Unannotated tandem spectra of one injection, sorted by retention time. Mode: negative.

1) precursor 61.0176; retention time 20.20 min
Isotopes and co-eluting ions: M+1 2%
m_z = [61.018]
RelativeIntensity = [1.00]

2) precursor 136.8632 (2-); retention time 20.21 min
m_z = [59.013,78.959,92.977,93.034,94.981,136.863]
RelativeIntensity = [0.02,0.05,0.03,0.02,0.01,1.00]

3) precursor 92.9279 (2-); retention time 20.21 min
m_z = [61.349,70.673,75.001,79.290,84.297,87.871,88.419,90.841,92.928,108.998]
RelativeIntensity = [0.02,0.02,0.02,0.02,0.02,0.02,0.02,0.02,1.00,0.02]

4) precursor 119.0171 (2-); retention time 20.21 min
m_z = [59.013,60.975,61.988,76.970,94.981,101.006,117.001,119.017]
RelativeIntensity = [0.04,0.02,0.01,0.30,0.15,0.04,0.01,1.00]

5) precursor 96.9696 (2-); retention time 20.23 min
m_z = [78.959,96.970]
RelativeIntensity = [1.00,0.23]

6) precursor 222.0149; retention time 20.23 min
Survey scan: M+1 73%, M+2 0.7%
m_z = [78.959,123.902,140.012]
RelativeIntensity = [1.00,0.04,0.80]

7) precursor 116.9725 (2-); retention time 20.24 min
m_z = [59.013,71.050,73.029,91.633,99.009,99.926,116.973]
RelativeIntensity = [0.54,0.05,1.00,0.09,0.09,0.11,0.12]

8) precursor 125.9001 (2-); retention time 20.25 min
m_z = [125.900]
RelativeIntensity = [1.00]

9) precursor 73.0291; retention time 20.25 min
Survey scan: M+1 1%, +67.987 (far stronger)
m_z = [56.028,65.985,73.029]
RelativeIntensity = [0.01,0.01,1.00]

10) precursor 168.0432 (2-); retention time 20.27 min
m_z = [78.959,168.043]
RelativeIntensity = [1.00,0.05]

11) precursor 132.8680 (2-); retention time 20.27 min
m_z = [71.013,115.004,132.868]
RelativeIntensity = [0.02,0.06,1.00]

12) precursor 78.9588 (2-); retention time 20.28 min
m_z = [78.959]
RelativeIntensity = [1.00]

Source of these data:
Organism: Mus musculus
Instrument: Thermo Exactive Plus Orbitrap
Preparation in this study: BMDMs stimulated 9 h, harvested in cold saline; three-phase chloroform/methanol/water extraction, aqueous phase dried; HILIC amide column, Q Exactive Orbitrap, positive and negative mode, data-dependent MS2.
Genotype: wild type
Method: HILIC, negative mode
Treatment: cystine starvation plus LPS
Time: 9 h
Material: bone marrow-derived macrophages
Project: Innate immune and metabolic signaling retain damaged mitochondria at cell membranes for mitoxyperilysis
